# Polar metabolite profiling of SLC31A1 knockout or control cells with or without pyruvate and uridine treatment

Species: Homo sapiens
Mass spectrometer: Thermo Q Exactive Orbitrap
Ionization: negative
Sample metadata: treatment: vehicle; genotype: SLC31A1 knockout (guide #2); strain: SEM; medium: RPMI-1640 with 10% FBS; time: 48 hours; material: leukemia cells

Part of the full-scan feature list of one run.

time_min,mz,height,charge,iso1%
4.39,398.966,4.4e6,-,-
4.39,257.936,1.8e6,-,-
4.40,106.996,5.8e6,-,-
4.40,395.174,3.8e6,-,-
4.40,188.984,2.9e6,-,-
4.40,197.977,2.5e6,-,-
4.41,394.880,1.8e6,-,-
4.42,110.991,3.0e7,-,-
4.42,258.091,6.0e6,-,-
4.42,123.994,4.7e6,-,-
4.42,226.009,3.9e6,-,-
4.42,306.967,3.6e6,-,-
4.42,154.004,2.2e6,-,-
4.42,795.941,1.9e6,-,-
4.42,140.990,1.9e6,-,-
4.44,350.976,1.3e8,-,-
4.44,196.979,2.4e7,-,-
4.44,352.971,1.2e7,-,-
4.44,153.993,1.0e7,-,-
4.44,154.985,9.4e6,-,-
4.44,216.979,6.5e6,-,-
4.44,153.988,3.0e6,-,-
4.47,229.959,3.6e6,-,-
4.47,394.755,3.6e6,-,-
4.47,134.007,3.6e6,-,-
4.47,197.481,2.4e6,-,-
4.47,215.988,2.2e6,-,-
4.47,241.974,2.0e6,-,-
4.49,257.970,1.9e7,-,-
4.49,258.000,7.0e6,-,-
4.49,94.996,4.2e6,-,-
4.49,258.097,3.2e6,-,-
4.49,228.008,1.9e6,-,-
4.51,394.924,8.0e6,-,-
4.52,199.010,1.7e7,-,-
4.52,153.993,9.9e6,-,-
4.52,177.979,4.1e6,-,-
4.52,305.979,1.8e6,-,-
4.54,273.976,5.1e7,-,-
4.54,245.982,7.9e6,-,-
4.54,307.003,3.7e6,-,-
4.54,154.996,3.0e6,-,-
4.56,395.008,8.3e6,-,-
4.56,258.019,3.1e6,-,-
4.56,257.866,2.7e6,-,-
4.56,258.026,2.2e6,-,-
4.57,260.987,2.4e7,-,-
4.57,212.984,7.1e6,-,-
4.57,139.985,3.9e6,-,-
4.57,225.997,2.8e6,-,-
4.59,277.991,2.7e6,-,-
4.59,178.987,2.0e6,-,-
4.59,228.997,2.0e6,-,-
4.59,234.970,1.9e6,-,-
4.64,394.761,4.7e6,-,-
4.64,175.486,3.2e6,-,-
4.64,201.021,3.1e6,-,-
4.64,198.014,2.0e6,-,-
4.66,258.010,7.9e6,-,-
4.66,257.937,2.1e6,-,-
4.67,123.999,9.0e6,-,-
4.67,139.023,2.6e6,-,-
4.69,307.023,2.8e6,-,-
4.69,257.863,2.0e6,-,-
4.69,396.022,1.9e6,-,-
4.69,233.982,1.3e7,-,-
4.69,106.996,5.5e6,-,-
4.69,395.175,3.9e6,-,-
4.69,184.023,2.6e6,-,-
4.69,215.988,2.2e6,-,-
4.71,394.897,3.9e6,-,-
4.72,122.991,5.7e7,-,-
4.72,200.018,2.1e7,-,-
4.72,230.981,7.5e6,-,-
4.72,262.988,3.6e6,-,-
4.72,168.046,1.9e6,-,-
4.74,110.991,3.1e7,-,-
4.74,242.982,1.7e7,-,-
4.74,172.023,9.7e6,-,-
4.74,257.963,6.3e6,-,-
4.74,214.995,3.7e6,-,-
4.74,232.993,3.1e6,-,-
4.74,275.013,2.0e6,-,-
4.76,258.985,3.6e8,-,-
4.76,259.984,2.7e8,-,-
4.76,303.975,4.4e7,-,-
4.76,278.983,3.4e6,-,-
4.77,153.993,9.4e6,-,-
4.77,151.981,7.8e6,-,-
4.77,257.872,6.6e6,-,-
4.77,277.975,5.2e6,-,-
4.77,258.095,4.7e6,1,25
4.77,189.979,2.4e6,-,-
4.77,353.975,2.1e6,-,-
4.77,108.003,2.0e6,-,-
4.78,395.036,3.8e6,-,-
4.79,257.993,1.7e7,-,-
4.79,138.990,5.0e6,-,-
4.81,232.974,1.6e7,-,-
4.81,258.019,3.2e6,-,-
